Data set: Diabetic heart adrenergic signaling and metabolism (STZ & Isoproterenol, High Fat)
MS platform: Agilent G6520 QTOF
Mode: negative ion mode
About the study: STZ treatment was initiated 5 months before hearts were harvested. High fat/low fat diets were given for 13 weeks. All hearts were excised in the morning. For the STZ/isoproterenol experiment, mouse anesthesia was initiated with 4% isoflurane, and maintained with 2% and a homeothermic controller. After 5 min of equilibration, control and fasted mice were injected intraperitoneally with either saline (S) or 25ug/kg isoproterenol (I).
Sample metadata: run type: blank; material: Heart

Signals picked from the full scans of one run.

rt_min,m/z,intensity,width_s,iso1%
0.14,870.644,1.6e3,44,-
0.24,871.664,1.8e3,91,-
0.44,846.621,1.8e3,42,-
1.24,211.078,1.3e3,40,-
1.27,258.921,1.5e3,83,-
1.32,442.135,1.4e3,90,-
1.33,443.132,1.9e3,47,-
1.33,846.632,1.6e3,18,-
1.33,684.596,1.4e3,59,-
1.35,670.581,1.6e3,62,-
1.37,807.994,1.8e3,14,-
1.53,621.317,1.4e3,7,29
1.55,585.343,1.6e3,4,-
1.57,331.268,1.8e3,60,-
1.57,846.641,1.4e3,14,-
1.62,138.942,2.0e3,17,-
1.63,122.968,8.4e3,14,-
1.63,246.900,2.2e3,17,-
1.63,228.933,2.0e3,13,-
1.63,180.929,1.9e3,15,-
1.65,188.940,5.6e3,14,-
1.65,347.090,1.5e3,7,-
1.67,247.044,3.7e3,10,-
1.67,325.026,1.9e3,9,-
1.67,274.054,1.9e3,9,-
1.67,286.898,1.5e3,7,-
1.68,345.092,2.7e3,7,-
1.68,204.913,2.0e3,17,-
1.75,141.017,4.5e3,15,-
1.77,232.925,1.9e3,14,-
1.78,966.001,1.9e3,15,-
1.85,545.247,1.6e3,5,-
1.85,483.217,1.5e3,10,-
1.87,443.188,1.8e3,6,-
1.87,499.232,1.6e3,9,-
1.88,543.256,2.1e3,11,-
1.88,525.260,1.9e3,17,-
1.88,529.247,1.8e3,29,-
1.88,771.475,1.5e3,4,45
1.88,597.291,1.3e3,10,-
1.90,621.320,3.6e3,24,-
1.90,511.244,1.5e3,29,-
1.90,427.180,1.5e3,12,-
1.90,509.255,1.4e3,5,-
1.90,575.268,1.4e3,11,-
1.92,389.291,1.1e4,17,29
1.92,527.256,2.0e3,24,-
1.92,559.267,1.7e3,6,-
1.92,553.272,1.6e3,11,-
1.92,455.200,1.5e3,12,-
1.93,441.161,2.2e3,6,-
1.93,723.346,1.9e3,14,44
1.93,623.322,1.8e3,23,-
1.93,541.260,1.7e3,29,-
1.93,583.291,1.6e3,11,-
1.93,511.254,1.6e3,8,-
1.93,569.274,1.5e3,12,-
1.93,517.242,1.5e3,20,-
1.95,417.322,3.7e4,19,28
1.95,242.176,2.6e4,14,15
1.95,157.123,1.9e4,14,12
1.95,59.015,1.8e4,19,-
1.95,421.216,1.9e3,21,-
1.95,467.228,1.7e3,14,-
1.95,523.268,1.7e3,14,-
1.95,483.222,1.6e3,15,-
1.95,453.219,1.5e3,17,-
1.95,567.288,1.4e3,12,-
1.95,577.276,1.3e3,13,-
1.96,350.307,8.0e3,14,-
1.96,581.960,3.0e3,16,-
1.96,487.230,1.7e3,13,-
1.96,465.227,1.6e3,12,-
1.96,622.323,1.6e3,19,-
1.96,307.190,1.4e3,10,-
1.98,255.233,5.4e4,15,18
1.98,308.296,2.3e4,14,-
1.98,585.341,9.1e3,17,45
1.98,391.202,2.0e3,23,-
1.98,485.221,1.9e3,17,-
1.98,331.267,1.8e3,20,-
1.98,503.241,1.8e3,20,-
1.98,587.317,1.6e3,7,-
1.98,273.135,1.4e3,14,-
2.00,283.265,1.5e5,17,20
2.00,996.011,2.9e4,16,22
2.00,334.312,7.9e3,12,29
2.00,309.296,6.4e3,11,-
2.00,727.994,5.2e3,16,-
2.00,352.322,4.5e3,15,34
2.00,441.154,2.4e3,5,-
2.00,433.239,2.3e3,7,-
2.00,519.239,1.7e3,15,-
2.00,269.140,1.6e3,18,-
2.00,723.594,1.6e3,6,-
2.00,364.287,1.6e3,13,-
2.00,557.262,1.6e3,20,-
2.00,227.199,1.5e3,17,-
2.00,513.246,1.5e3,23,-
2.00,409.207,1.4e3,10,-
2.01,365.244,2.2e3,14,-
2.01,435.067,2.1e3,9,-
2.01,427.187,2.0e3,6,-
2.01,351.311,2.0e3,14,-
2.01,543.261,1.9e3,9,-
2.01,507.047,1.7e3,13,-
2.01,329.284,1.7e3,10,-
2.01,399.192,1.6e3,13,-
2.01,429.193,1.6e3,15,-
2.01,555.270,1.5e3,16,-
2.01,649.122,1.5e3,19,-
2.01,491.274,1.4e3,14,-
2.01,224.163,1.4e3,12,-
2.03,113.061,4.7e3,16,-
2.03,645.131,4.3e3,17,66
2.03,428.349,3.4e3,5,-
2.03,163.063,3.1e3,13,-
2.03,358.015,3.1e3,11,-
2.03,505.052,2.8e3,13,-
2.03,317.162,2.3e3,16,-
2.03,333.161,2.1e3,15,-
2.03,407.200,2.1e3,9,-
2.03,507.271,2.0e3,14,-
2.03,237.083,1.9e3,10,-
2.03,357.185,1.8e3,15,-
2.03,447.232,1.8e3,9,-
2.03,345.281,1.8e3,11,-
2.03,226.180,1.7e3,17,-
2.03,489.247,1.6e3,9,-
2.03,375.196,1.6e3,17,-
2.03,345.158,1.5e3,15,-
2.03,185.083,1.4e3,14,-
2.03,139.076,1.4e3,8,-
2.05,297.048,7.3e4,12,28
2.05,366.338,4.7e4,13,25
2.05,357.015,7.7e3,11,-
2.05,447.065,7.4e3,10,41
2.05,431.033,6.6e3,12,-
2.05,359.061,6.5e3,12,33
2.05,285.044,5.0e3,14,-
2.05,348.325,4.1e3,13,-
2.05,155.072,3.2e3,16,-
2.05,123.012,2.8e3,15,-
2.05,497.089,2.7e3,12,39
2.05,299.145,2.6e3,14,-
2.05,93.034,2.2e3,11,-
2.05,207.077,2.2e3,10,-
2.05,347.174,2.2e3,15,-
2.05,267.055,1.9e3,11,-
2.05,506.053,1.8e3,13,-
2.05,341.074,1.8e3,11,-
2.05,509.263,1.5e3,8,-
2.05,415.094,1.4e3,9,-
2.05,413.191,1.4e3,5,-
2.05,412.345,1.4e3,13,-
2.06,299.040,2.0e4,12,-
2.06,91.023,1.5e4,10,7
2.06,373.053,1.3e4,10,35
2.06,405.160,7.4e3,10,33
2.06,300.038,4.8e3,10,-
2.06,282.997,4.0e3,13,-
2.06,375.044,3.5e3,11,-
2.06,226.023,3.2e3,11,-
2.06,433.056,3.1e3,6,-
2.06,571.112,2.9e3,14,58
2.06,373.185,2.5e3,16,-
2.06,286.045,1.7e3,7,-
2.06,281.016,1.5e3,10,-
2.06,116.963,1.5e3,9,-
2.08,313.079,5.8e4,10,31
2.08,227.015,1.7e3,8,-
2.08,423.067,1.3e3,10,-
2.10,223.029,1.5e5,10,21
2.10,239.060,1.2e5,9,21
2.10,165.041,1.2e5,9,16
2.10,149.010,3.5e4,9,14
2.10,371.067,2.1e4,12,36
2.10,401.326,3.4e3,15,-
2.10,432.034,2.8e3,11,-
2.10,285.095,2.8e3,10,-
2.10,551.338,2.7e3,9,47
2.10,301.032,2.5e3,9,-
2.10,491.001,1.5e3,10,-
2.10,692.614,1.3e3,13,-
2.11,336.328,6.2e5,10,23
2.11,426.359,5.2e4,8,29
2.11,310.308,3.4e3,7,-
2.11,620.599,3.3e3,18,52
2.11,641.572,2.5e3,17,-
2.13,281.249,1.3e4,17,23
2.13,108.997,3.1e3,20,-
2.13,485.217,2.7e3,16,-
2.13,632.597,2.1e3,19,53
2.13,499.226,2.1e3,15,-
2.13,701.585,2.0e3,15,-
2.13,634.613,1.6e3,22,57
2.13,373.306,1.5e3,9,-
2.15,821.627,1.1e4,8,-
2.15,847.639,9.5e3,8,51
2.15,822.620,7.7e3,7,71
2.15,845.635,7.6e3,5,76
2.15,819.615,7.4e3,6,-
2.15,849.653,7.1e3,7,48
2.15,771.478,5.9e3,8,96
2.15,835.646,4.9e3,8,60
2.15,820.600,4.5e3,8,-
2.15,406.307,4.0e3,8,-
2.15,311.298,3.9e3,12,25
2.15,872.601,3.0e3,6,-
2.15,374.294,2.9e3,11,-
2.15,429.187,2.8e3,10,-
2.15,427.178,2.7e3,18,-
2.15,501.218,2.4e3,8,-
2.15,436.282,2.3e3,25,-
2.15,469.220,2.3e3,17,-
2.15,483.214,2.3e3,10,-
2.15,420.286,2.1e3,30,-
2.15,543.255,2.1e3,24,-
2.15,509.358,2.0e3,6,-
2.15,844.623,1.9e3,5,-
2.15,545.254,1.9e3,27,-
2.15,601.286,1.7e3,25,-
2.15,247.041,1.6e3,7,-
2.15,513.238,1.5e3,9,-
2.15,172.957,1.5e3,12,-
2.15,905.603,1.4e3,5,-
2.15,780.584,1.4e3,6,-
2.15,802.578,1.4e3,14,-
2.16,402.315,1.9e5,9,25
2.16,393.278,1.1e5,9,23
2.16,793.168,6.1e4,7,73
2.16,658.568,2.2e4,12,-
2.16,719.149,1.3e4,16,68
2.16,365.246,7.3e3,9,-
2.16,421.308,6.1e3,10,-
2.16,723.143,4.4e3,16,43
2.16,674.588,4.2e3,14,-
2.16,587.316,3.8e3,13,46
2.16,793.604,3.7e3,9,-
2.16,422.304,2.8e3,15,-
2.16,445.186,2.7e3,5,-
2.16,642.571,2.5e3,19,-
2.16,369.139,2.5e3,12,-
2.16,503.228,2.4e3,24,-
2.16,1013.780,2.1e3,9,59
2.16,471.211,1.9e3,14,-
2.16,310.303,1.9e3,5,-
2.16,411.178,1.7e3,15,-
2.16,457.203,1.6e3,6,-
2.16,806.587,1.5e3,10,-
2.16,714.584,1.5e3,20,-
2.16,871.163,1.4e3,6,-
2.16,778.576,1.4e3,11,-
2.18,656.575,4.6e4,11,-
2.18,668.576,2.9e4,11,50
2.18,657.562,2.6e4,6,-
2.18,681.530,6.0e3,15,-
2.18,372.304,4.4e3,12,-
2.18,435.174,3.0e3,12,-
2.18,631.502,3.0e3,11,-
2.18,423.306,2.5e3,11,-
2.18,853.137,2.4e3,9,71
2.18,698.611,2.4e3,13,-
2.18,690.595,1.5e3,14,-
2.18,643.547,1.5e3,9,-
2.20,659.554,9.7e3,4,-
2.20,680.559,6.1e3,15,-
2.20,629.490,4.8e3,9,38
2.20,627.477,4.0e3,8,-
2.20,487.220,2.3e3,8,-
2.20,700.602,2.1e3,11,-
2.20,415.177,1.9e3,13,-
2.20,411.266,1.8e3,11,-
2.20,714.594,1.8e3,14,-
2.20,752.572,1.6e3,18,-
2.20,676.583,1.5e3,12,-
2.20,447.196,1.4e3,12,-
2.20,701.595,1.3e3,13,-
2.21,670.587,3.7e4,15,45
2.21,437.303,1.3e4,14,32
2.21,653.488,7.2e3,10,-
2.21,688.601,3.9e3,15,-
2.21,753.558,2.5e3,17,74
2.21,739.586,1.9e3,6,58
2.21,712.580,1.7e3,13,-
2.21,737.567,1.7e3,15,48
2.21,383.145,1.7e3,19,-
2.21,710.567,1.6e3,14,-
2.21,704.604,1.6e3,15,-
2.21,499.221,1.5e3,7,-
2.21,397.159,1.5e3,8,-
2.21,413.177,1.4e3,16,-
2.21,644.563,1.3e3,14,-
2.23,684.596,3.5e4,16,-
2.23,683.573,2.4e4,16,-
2.23,677.550,1.7e4,16,55
2.23,707.546,3.2e3,14,56
2.23,757.555,2.7e3,13,55
2.23,731.541,2.6e3,13,-
2.23,696.602,2.2e3,14,-
2.23,457.189,1.9e3,17,-
2.23,689.593,1.8e3,15,-
2.23,517.223,1.7e3,11,-
2.23,675.583,1.7e3,12,-
2.23,385.152,1.6e3,11,-
2.23,469.223,1.4e3,15,-
2.23,557.254,1.4e3,10,-
2.25,682.590,3.8e4,16,-
2.25,685.590,1.7e4,16,65
2.25,759.564,2.5e3,13,-
2.25,751.572,2.4e3,18,-
2.25,735.558,2.0e3,14,-
2.26,1015.223,3.7e3,9,84
2.26,713.580,2.4e3,16,-
2.28,1017.222,4.2e3,10,86
2.28,445.181,2.8e3,10,-
2.30,733.551,3.8e3,14,50
2.30,739.594,1.9e3,9,-
2.30,430.345,1.9e3,9,38
2.30,637.212,1.5e3,13,-
2.30,1122.020,1.4e3,23,-
2.31,136.891,1.8e3,25,-
2.31,636.210,1.6e3,7,-
2.33,441.134,2.4e4,13,35
2.33,982.992,2.1e4,16,22
2.33,119.036,1.6e4,37,-
2.33,709.551,3.9e3,15,-
2.33,128.036,2.7e3,25,-
2.33,991.954,2.7e3,16,26
2.33,1112.986,1.9e3,18,-
2.33,489.218,1.7e3,11,-
2.35,955.974,5.3e5,16,20
2.35,709.944,5.6e3,18,20
2.35,841.967,3.9e3,16,24
2.35,711.566,3.4e3,16,-
2.35,445.174,2.7e3,7,-
2.36,321.076,2.5e3,6,31
2.36,1159.993,2.1e3,16,31
2.36,501.216,1.9e3,13,-
2.36,844.636,1.6e3,12,-
2.36,124.008,1.6e3,17,-
2.36,1010.009,1.5e3,18,-
2.36,501.101,1.4e3,6,-
2.38,367.244,8.3e3,4,-
2.38,116.929,5.5e3,14,-
2.38,134.895,5.2e3,23,19
2.38,519.224,2.8e3,16,-
2.38,505.220,2.4e3,18,-
2.38,591.260,1.9e3,7,-
2.38,561.263,1.8e3,32,-
2.38,447.201,1.8e3,6,-
2.38,533.232,1.7e3,16,-
2.38,563.258,1.6e3,11,-
2.38,459.189,1.6e3,5,-
2.38,573.260,1.5e3,20,-
2.38,461.194,1.4e3,9,-
2.38,739.344,1.3e3,20,-
2.40,771.480,4.1e4,4,100
2.40,746.473,6.9e3,4,87
2.40,819.615,6.8e3,5,-
2.40,795.483,5.8e3,3,90
2.40,519.113,5.1e3,4,37
2.40,722.470,4.1e3,3,81
2.40,731.475,3.8e3,4,64
2.40,766.538,3.1e3,5,-
2.40,505.213,2.8e3,11,21
2.40,593.260,2.5e3,6,-
2.40,739.472,2.4e3,4,67
2.40,759.480,2.3e3,5,72
2.40,667.304,2.3e3,6,-
2.40,778.572,2.0e3,13,-
2.40,796.983,2.0e3,3,-
2.40,577.262,1.9e3,26,-
2.40,734.968,1.9e3,5,-
2.40,665.298,1.9e3,7,-
2.40,651.299,1.8e3,6,-
2.40,633.295,1.7e3,7,-
2.40,649.292,1.6e3,6,-
2.40,617.298,1.5e3,36,-
2.40,527.265,1.5e3,7,-
2.40,679.308,1.5e3,8,-
2.40,727.331,1.4e3,5,-
2.40,741.340,1.4e3,5,-
2.40,601.290,1.4e3,12,-
2.40,399.054,1.3e3,4,-
2.41,405.156,1.3e4,7,33
2.41,211.079,7.0e3,6,-
2.41,93.035,6.3e3,4,-
2.41,59.015,5.3e3,8,-
2.41,331.267,5.0e3,6,-
2.41,465.129,4.0e3,5,-
2.41,297.047,3.4e3,9,-
2.41,646.613,2.9e3,5,-
2.41,285.099,2.8e3,8,-
2.41,465.229,1.5e3,11,-
2.43,391.288,4.4e3,5,-
2.43,289.059,3.1e3,6,-
2.43,426.359,3.0e3,9,31
2.45,996.011,9.0e3,15,23
2.45,727.993,1.8e3,14,-
